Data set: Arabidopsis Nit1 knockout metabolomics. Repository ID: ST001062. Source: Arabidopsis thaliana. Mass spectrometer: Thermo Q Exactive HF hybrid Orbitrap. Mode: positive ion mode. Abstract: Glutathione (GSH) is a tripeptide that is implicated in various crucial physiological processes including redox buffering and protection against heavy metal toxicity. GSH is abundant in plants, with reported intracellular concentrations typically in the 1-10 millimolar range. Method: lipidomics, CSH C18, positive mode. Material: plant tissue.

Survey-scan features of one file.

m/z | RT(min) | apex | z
796.5961 | 4.53 | 4.7e6 | 1
903.5647 | 4.53 | 5.8e5 | -
775.5650 | 4.53 | 5.0e5 | -
718.5398 | 4.54 | 1.4e6 | 1
806.5343 | 4.54 | 9.8e5 | -
337.2741 | 4.55 | 4.6e6 | 1
571.4723 | 4.55 | 4.6e6 | 1
563.4680 | 4.55 | 3.9e6 | 1
192.1372 | 4.55 | 2.4e6 | -
192.1426 | 4.55 | 1.5e6 | -
192.3880 | 4.55 | 1.1e6 | -
403.7708 | 4.55 | 1.1e6 | -
307.2273 | 4.55 | 8.2e5 | -
192.3933 | 4.55 | 6.9e5 | -
309.2427 | 4.56 | 3.7e6 | 1
751.5359 | 4.56 | 9.1e5 | -
304.2149 | 4.56 | 1.2e6 | -
311.2585 | 4.58 | 1.7e6 | -
574.4914 | 4.59 | 2.2e6 | -
125.0000 | 4.59 | 1.8e6 | -
233.1536 | 4.59 | 2.4e6 | -
196.1405 | 4.59 | 2.0e6 | -
196.1461 | 4.59 | 1.5e6 | -
233.4049 | 4.59 | 9.6e5 | -
233.4109 | 4.59 | 7.5e5 | -
233.1607 | 4.61 | 1.3e6 | -
195.8955 | 4.61 | 5.2e6 | -
573.4882 | 4.61 | 3.9e6 | -
787.5827 | 4.61 | 1.2e6 | -
851.2513 | 4.61 | 6.2e5 | -
786.5313 | 4.62 | 3.9e6 | 1
937.5865 | 4.63 | 3.1e6 | 1
804.5529 | 4.63 | 4.2e6 | 1
413.8017 | 4.63 | 2.7e6 | -
963.6041 | 4.63 | 1.8e6 | 1
304.2113 | 4.63 | 1.8e6 | -
750.5655 | 4.63 | 1.7e6 | 1
891.5644 | 4.63 | 1.4e6 | 1
826.5961 | 4.64 | 4.9e6 | 1
570.5103 | 4.64 | 3.6e6 | 1
806.5320 | 4.65 | 2.1e6 | 1
339.2903 | 4.65 | 9.2e5 | -
632.5257 | 4.65 | 4.9e5 | -
777.5545 | 4.66 | 1.9e6 | -
198.6469 | 4.67 | 3.7e6 | 2
198.8917 | 4.67 | 2.8e6 | -
198.8976 | 4.67 | 1.9e6 | -
137.3694 | 4.67 | 1.4e6 | -
336.2619 | 4.67 | 1.3e6 | -
137.3727 | 4.67 | 9.4e5 | -
759.5361 | 4.67 | 9.3e5 | -
153.8720 | 4.67 | 6.8e5 | -
137.6205 | 4.67 | 5.4e5 | -
801.5405 | 4.67 | 1.9e6 | 1
821.5887 | 4.67 | 1.8e6 | -
743.4855 | 4.67 | 1.8e6 | -
214.1017 | 4.67 | 9.9e5 | -
184.6289 | 4.67 | 8.8e5 | -
864.6573 | 4.67 | 7.5e5 | -
186.1353 | 4.68 | 7.3e5 | -
179.1387 | 4.68 | 7.2e5 | -
156.1133 | 4.69 | 8.0e5 | -
718.5388 | 4.70 | 5.4e6 | 1
698.5005 | 4.70 | 5.3e6 | 1
920.6314 | 4.70 | 1.1e6 | 1
601.5196 | 4.70 | 5.8e5 | -
790.5604 | 4.70 | 5.2e5 | 1
736.4911 | 4.71 | 1.8e6 | 1
769.5004 | 4.72 | 1.2e6 | 1
793.5737 | 4.72 | 6.7e5 | -
178.6236 | 4.72 | 5.3e6 | -
573.4878 | 4.72 | 4.0e6 | 1
178.6287 | 4.72 | 3.6e6 | -
178.8743 | 4.72 | 2.3e6 | -
178.8794 | 4.72 | 1.6e6 | -
864.6207 | 4.72 | 1.3e6 | 1
191.1327 | 4.72 | 8.5e5 | -
143.8733 | 4.72 | 7.8e5 | -
202.1429 | 4.72 | 7.2e5 | -
714.8565 | 4.72 | 6.4e5 | -
191.1379 | 4.72 | 5.4e5 | -
160.0229 | 4.72 | 5.2e5 | -
179.1253 | 4.72 | 5.1e5 | -
185.1275 | 4.75 | 4.4e6 | 2
185.1328 | 4.75 | 3.0e6 | -
754.5389 | 4.75 | 2.7e6 | 1
599.5035 | 4.75 | 2.5e6 | 1
185.3782 | 4.75 | 2.0e6 | -
706.5390 | 4.75 | 1.7e6 | 1
185.3835 | 4.75 | 1.3e6 | -
860.6029 | 4.75 | 9.0e5 | 1
643.5292 | 4.75 | 8.8e5 | 1
569.4363 | 4.76 | 3.4e6 | 1
854.5759 | 4.76 | 2.1e6 | 1
578.5210 | 4.76 | 1.4e6 | 1
907.5600 | 4.76 | 8.9e5 | 1
989.6180 | 4.77 | 2.0e6 | 1
837.5498 | 4.77 | 1.2e6 | -
762.5050 | 4.78 | 2.9e6 | 1
641.5150 | 4.78 | 1.7e6 | 1
704.5231 | 4.78 | 1.6e6 | 1
350.2547 | 4.78 | 6.6e5 | -
322.2690 | 4.78 | 5.7e5 | 2
461.3634 | 4.78 | 6.9e5 | -
903.5647 | 4.79 | 3.1e6 | 1
760.5948 | 4.79 | 2.7e6 | 1
923.5159 | 4.79 | 2.1e6 | 1
236.1679 | 4.79 | 1.6e6 | -
799.5343 | 4.79 | 1.4e6 | 1
838.5570 | 4.79 | 1.0e6 | 1
156.1134 | 4.79 | 9.0e5 | -
478.3901 | 4.79 | 6.0e5 | 1
209.0812 | 4.79 | 5.8e5 | -
848.6250 | 4.79 | 5.5e5 | 1
787.5335 | 4.80 | 3.5e6 | 1
324.2174 | 4.80 | 3.1e6 | 1
909.5387 | 4.80 | 2.7e6 | 1
887.5704 | 4.80 | 2.0e6 | 1
673.4816 | 4.80 | 2.0e6 | 1
695.4642 | 4.80 | 1.8e6 | 1
773.5187 | 4.80 | 1.5e6 | 1
395.3680 | 4.80 | 1.0e6 | 1
937.5889 | 4.80 | 8.4e5 | 1
436.3427 | 4.80 | 8.2e5 | 1
963.6219 | 4.80 | 7.8e5 | 1
713.4961 | 4.80 | 6.9e5 | -
824.5805 | 4.80 | 5.9e5 | -
603.5009 | 4.80 | 5.9e5 | -
214.1017 | 4.81 | 1.3e6 | -
219.0478 | 4.81 | 7.8e5 | -
722.5556 | 4.82 | 1.6e6 | 1
366.2644 | 4.82 | 1.3e6 | 1
604.5388 | 4.82 | 5.1e5 | -
905.5076 | 4.83 | 3.9e6 | 1
864.5884 | 4.83 | 2.3e6 | 1
883.5384 | 4.83 | 1.6e6 | 1
301.1411 | 4.83 | 1.1e6 | -
200.0740 | 4.83 | 6.1e5 | -
817.6544 | 4.84 | 5.9e5 | 1
749.5184 | 4.84 | 1.3e6 | 1
183.1354 | 4.84 | 1.0e6 | -
810.5642 | 4.84 | 6.2e5 | 1
405.7858 | 4.84 | 5.1e5 | 2
183.3862 | 4.84 | 5.0e5 | -
214.0778 | 4.85 | 1.3e6 | -
214.0803 | 4.85 | 1.2e6 | -
159.0305 | 4.85 | 7.4e5 | -
214.0739 | 4.85 | 5.9e5 | -
613.2665 | 4.86 | 4.8e6 | 1
891.5641 | 4.86 | 4.1e6 | 1
744.5618 | 4.86 | 4.0e6 | -
908.6320 | 4.86 | 3.2e6 | 1
792.5549 | 4.86 | 2.9e6 | 1
747.6086 | 4.86 | 2.6e6 | -
913.5876 | 4.86 | 2.4e6 | 1
735.5647 | 4.86 | 2.3e6 | 1
392.2881 | 4.86 | 2.2e6 | 1
192.6391 | 4.86 | 1.4e6 | -
816.6512 | 4.86 | 1.1e6 | -
919.5593 | 4.86 | 1.1e6 | 1
300.1450 | 4.86 | 1.1e6 | -
429.3733 | 4.86 | 1.0e6 | -
192.6447 | 4.86 | 8.6e5 | -
944.6472 | 4.86 | 7.9e5 | 1
695.6141 | 4.86 | 7.9e5 | 1
769.5811 | 4.86 | 7.7e5 | -
192.8900 | 4.86 | 6.9e5 | -
183.1406 | 4.86 | 6.8e5 | -
749.6155 | 4.86 | 5.8e5 | -
311.2585 | 4.86 | 5.4e5 | -
232.1199 | 4.87 | 1.3e6 | -
217.0889 | 4.87 | 1.3e6 | -
951.6006 | 4.88 | 4.8e6 | 1
425.8019 | 4.88 | 2.5e6 | 2
416.3651 | 4.88 | 8.7e5 | 1
368.2352 | 4.88 | 5.7e5 | -
424.2978 | 4.88 | 5.6e5 | -
191.0706 | 4.88 | 5.1e5 | -
209.0811 | 4.88 | 5.0e5 | -
604.4953 | 4.89 | 1.4e6 | 1
869.5439 | 4.89 | 5.8e5 | 1
554.5150 | 4.89 | 5.4e6 | 1
258.0979 | 4.89 | 5.6e5 | -
863.5657 | 4.90 | 3.2e6 | 1
885.5484 | 4.90 | 1.3e6 | 1
765.6188 | 4.90 | 9.1e5 | 1
601.5197 | 4.90 | 8.0e5 | -
187.0619 | 4.90 | 7.8e5 | -
901.5491 | 4.90 | 6.0e5 | 1
800.6557 | 4.90 | 5.3e5 | -
786.5736 | 4.91 | 3.1e6 | 1
160.0759 | 4.91 | 8.7e5 | -
785.5527 | 4.91 | 5.9e5 | -
794.5918 | 4.91 | 2.3e6 | 1
214.1021 | 4.91 | 1.1e6 | -
771.5153 | 4.92 | 3.8e6 | 1
404.7784 | 4.92 | 2.3e6 | 2
242.1210 | 4.92 | 5.2e5 | -
808.5941 | 4.93 | 4.3e6 | 1
808.5494 | 4.93 | 2.3e6 | 1
